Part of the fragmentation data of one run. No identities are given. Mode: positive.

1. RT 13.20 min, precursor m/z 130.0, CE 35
#Peak m/z,int %
84.0,100
102.0,3

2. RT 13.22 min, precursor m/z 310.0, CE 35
#Peak m/z,int %
175.1,5
177.1,5
180.1,3
202.0,10
204.1,17
208.1,5
209.1,7
210.1,3
211.2,3
218.1,3
225.0,4
240.0,3
244.0,29
245.2,8
246.1,61
247.1,9
264.3,2
268.0,58
282.1,100
291.3,6
292.1,26

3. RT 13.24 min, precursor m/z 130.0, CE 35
#Peak m/z,int %
84.0,100
102.1,2

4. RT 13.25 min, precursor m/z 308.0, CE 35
#Peak m/z,int %
175.1,9
179.1,3
180.2,3
201.9,32
208.0,9
209.1,12
216.1,4
223.1,3
238.1,3
244.0,100
245.1,16
266.0,55
280.0,98
289.1,2
290.1,6

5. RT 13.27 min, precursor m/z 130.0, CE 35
#Peak m/z,int %
84.0,100
102.0,3

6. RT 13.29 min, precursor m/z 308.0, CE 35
#Peak m/z,int %
175.1,11
179.1,2
180.1,3
202.0,31
208.1,9
209.2,8
216.1,4
223.1,3
238.0,2
244.1,99
245.1,13
249.0,2
266.0,56
280.0,100
289.2,3
290.2,6

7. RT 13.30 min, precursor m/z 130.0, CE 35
#Peak m/z,int %
84.0,100
102.1,2

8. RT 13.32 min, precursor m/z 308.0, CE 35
#Peak m/z,int %
175.1,11
179.1,4
180.2,4
202.0,28
208.1,7
209.1,9
216.1,3
222.9,3
244.1,87
245.0,13
266.0,47
280.0,100
289.3,3
290.1,6

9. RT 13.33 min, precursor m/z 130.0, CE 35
#Peak m/z,int %
84.0,100
102.0,2

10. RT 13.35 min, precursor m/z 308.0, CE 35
#Peak m/z,int %
175.1,13
180.2,4
202.0,29
208.0,8
209.1,8
216.0,2
223.0,3
238.1,2
244.0,90
245.1,12
249.2,2
266.0,51
280.0,100
290.2,6

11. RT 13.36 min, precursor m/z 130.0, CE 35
#Peak m/z,int %
84.0,100
101.9,3

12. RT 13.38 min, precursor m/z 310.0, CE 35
#Peak m/z,int %
175.1,5
177.1,7
180.1,2
202.0,9
204.0,20
208.1,5
209.2,8
210.2,2
211.2,4
224.9,3
240.1,4
244.0,28
245.3,11
246.1,58
247.1,7
267.9,48
274.1,3
277.3,6
278.3,2
282.0,100
291.1,6
292.1,27

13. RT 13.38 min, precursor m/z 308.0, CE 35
#Peak m/z,int %
175.0,11
179.2,2
180.0,4
201.9,28
208.1,8
209.1,8
216.0,3
223.0,3
238.0,2
244.0,93
245.1,15
265.9,55
280.1,100
289.3,5
290.3,7

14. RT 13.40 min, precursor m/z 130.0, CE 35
#Peak m/z,int %
84.0,100
102.0,2

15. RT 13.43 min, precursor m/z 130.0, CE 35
#Peak m/z,int %
84.0,100
102.0,2

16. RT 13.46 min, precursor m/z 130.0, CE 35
#Peak m/z,int %
84.0,100
102.0,2

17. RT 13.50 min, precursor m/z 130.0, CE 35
#Peak m/z,int %
84.0,100
102.1,2

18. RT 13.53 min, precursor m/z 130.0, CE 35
#Peak m/z,int %
84.0,100

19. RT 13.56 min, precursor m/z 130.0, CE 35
#Peak m/z,int %
84.0,100
102.0,2

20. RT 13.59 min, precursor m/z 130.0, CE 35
#Peak m/z,int %
84.0,100
102.0,2

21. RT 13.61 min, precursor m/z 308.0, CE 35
#Peak m/z,int %
175.1,10
179.0,3
180.2,2
202.0,35
208.0,11
209.1,11
216.1,3
223.0,3
238.0,3
244.0,97
245.1,14
265.9,52
280.0,100
289.2,3
290.3,5

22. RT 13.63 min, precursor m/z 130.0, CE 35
#Peak m/z,int %
83.9,100
102.1,2

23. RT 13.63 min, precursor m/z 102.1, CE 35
#Peak m/z,int %
58.1,8
61.0,5
71.9,2
75.2,8
82.2,100
85.0,32
86.0,75
90.8,18
91.6,16

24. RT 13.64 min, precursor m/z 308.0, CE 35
#Peak m/z,int %
175.0,9
180.1,4
202.0,29
208.1,9
209.2,8
238.1,2
244.1,95
245.1,14
266.0,48
280.0,100
290.2,5

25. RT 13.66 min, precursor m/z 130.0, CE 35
#Peak m/z,int %
84.0,100
102.1,2

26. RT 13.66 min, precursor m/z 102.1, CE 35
#Peak m/z,int %
58.2,3
72.0,2
75.0,43
78.4,5
81.8,80
82.6,94
85.2,60
86.1,100
91.1,21

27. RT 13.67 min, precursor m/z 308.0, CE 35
#Peak m/z,int %
175.0,9
179.1,3
180.1,3
202.0,33
208.1,8
209.1,5
216.1,2
223.1,2
238.1,4
244.0,94
245.1,13
265.9,52
280.0,100
290.2,8
291.3,2

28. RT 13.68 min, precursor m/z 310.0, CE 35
#Peak m/z,int %
174.9,3
177.1,7
202.0,8
204.1,21
208.1,6
209.2,7
210.1,2
211.2,3
218.2,3
225.0,3
240.0,2
244.1,28
245.1,5
246.1,63
247.2,10
267.9,54
282.0,100
291.2,6
292.2,32
293.2,3

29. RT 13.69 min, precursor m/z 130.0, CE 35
#Peak m/z,int %
84.0,100
102.0,2

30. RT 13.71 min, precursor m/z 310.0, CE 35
#Peak m/z,int %
175.1,3
177.0,3
180.1,2
202.0,10
204.0,19
208.1,4
209.2,4
210.1,2
211.1,3
225.0,3
240.1,2
244.0,23
245.2,6
246.1,51
247.1,5
268.0,42
282.0,100
291.2,7
292.2,22
293.3,3

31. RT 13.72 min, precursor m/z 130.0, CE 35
#Peak m/z,int %
83.9,100
102.1,2

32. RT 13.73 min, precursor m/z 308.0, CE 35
#Peak m/z,int %
175.0,9
180.1,3
202.0,30
208.1,7
209.1,8
223.1,3
238.1,4
244.1,95
245.1,15
266.1,49
280.0,100
289.5,4
290.2,6

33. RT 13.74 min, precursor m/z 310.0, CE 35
#Peak m/z,int %
175.0,4
177.0,5
180.1,2
202.0,8
203.9,20
208.1,5
209.1,6
210.1,2
211.2,3
218.0,3
225.0,4
240.0,3
244.1,29
245.1,5
246.1,56
247.2,9
267.9,54
282.0,100
291.3,7
292.2,19

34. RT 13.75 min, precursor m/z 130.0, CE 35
#Peak m/z,int %
84.0,100
102.0,3

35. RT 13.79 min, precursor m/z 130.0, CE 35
#Peak m/z,int %
84.0,100
102.1,2

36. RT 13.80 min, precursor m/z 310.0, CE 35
#Peak m/z,int %
175.0,3
176.9,5
180.2,3
202.0,11
204.0,17
208.0,5
209.2,6
210.1,4
211.1,2
217.9,2
240.1,3
244.1,32
245.3,7
246.1,61
247.2,10
251.0,2
264.1,2
268.0,57
282.0,100
291.4,7
292.2,22

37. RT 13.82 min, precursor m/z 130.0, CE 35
#Peak m/z,int %
83.9,100
102.1,2

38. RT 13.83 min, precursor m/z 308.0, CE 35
#Peak m/z,int %
175.0,10
179.5,2
180.1,2
202.0,28
208.0,9
209.2,11
222.8,3
238.0,3
244.0,87
245.2,13
265.9,46
280.0,100
289.2,3
290.3,6
291.2,14

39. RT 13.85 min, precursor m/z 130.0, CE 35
#Peak m/z,int %
84.0,100
102.0,2

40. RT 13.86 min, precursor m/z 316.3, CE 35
#Peak m/z,int %
106.0,100
116.0,3
255.2,75
298.3,21
299.0,2

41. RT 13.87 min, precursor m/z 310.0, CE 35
#Peak m/z,int %
175.0,4
177.0,5
180.0,3
202.0,8
204.0,21
208.1,7
209.2,6
211.1,4
225.0,2
240.0,5
244.1,29
245.3,8
246.0,49
247.1,11
264.3,4
268.0,52
274.1,2
282.0,100
291.4,8
292.2,27

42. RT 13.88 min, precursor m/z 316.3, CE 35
#Peak m/z,int %
106.0,100
255.3,66
298.3,21

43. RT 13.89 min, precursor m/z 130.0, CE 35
#Peak m/z,int %
84.0,100
102.1,2

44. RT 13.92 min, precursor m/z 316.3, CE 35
#Peak m/z,int %
106.1,100
255.2,65
298.3,18

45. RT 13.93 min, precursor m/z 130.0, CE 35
#Peak m/z,int %
83.9,100
102.0,2

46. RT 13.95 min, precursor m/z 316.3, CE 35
#Peak m/z,int %
106.0,100
255.3,66
298.3,19

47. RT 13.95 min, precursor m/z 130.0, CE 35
#Peak m/z,int %
83.9,100

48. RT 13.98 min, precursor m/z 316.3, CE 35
#Peak m/z,int %
106.0,100
255.2,60
298.3,20

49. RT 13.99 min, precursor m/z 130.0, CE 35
#Peak m/z,int %
84.0,100
102.0,2

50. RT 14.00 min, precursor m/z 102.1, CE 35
#Peak m/z,int %
57.8,8
59.1,13
61.1,8
75.0,19
81.9,55
82.6,52
85.1,33
86.0,100
90.9,22
93.9,14

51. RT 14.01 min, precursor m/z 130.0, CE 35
#Peak m/z,int %
84.0,100

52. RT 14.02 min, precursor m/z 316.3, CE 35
#Peak m/z,int %
106.0,100
255.2,67
298.3,20

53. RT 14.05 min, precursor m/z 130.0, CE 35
#Peak m/z,int %
84.0,100
101.9,2

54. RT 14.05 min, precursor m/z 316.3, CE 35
#Peak m/z,int %
106.0,100
255.2,64
298.3,18

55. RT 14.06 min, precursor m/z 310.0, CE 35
#Peak m/z,int %
175.1,4
177.1,7
180.1,3
202.1,11
204.0,20
208.1,3
209.1,7
210.2,2
225.0,3
240.0,3
244.1,28
245.1,5
246.1,53
247.2,7
268.0,45
274.2,2
282.0,100
291.5,11
292.1,22

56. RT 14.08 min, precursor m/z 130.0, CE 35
#Peak m/z,int %
84.0,100

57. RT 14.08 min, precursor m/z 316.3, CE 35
#Peak m/z,int %
106.0,100
255.2,59
298.3,20
299.2,3

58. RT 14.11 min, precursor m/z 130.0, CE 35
#Peak m/z,int %
84.0,100
102.0,2

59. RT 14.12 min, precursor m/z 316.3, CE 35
#Peak m/z,int %
106.1,100
255.2,63
270.3,2
298.3,21
299.2,3

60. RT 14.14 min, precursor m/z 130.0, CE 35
#Peak m/z,int %
84.0,100
102.1,2
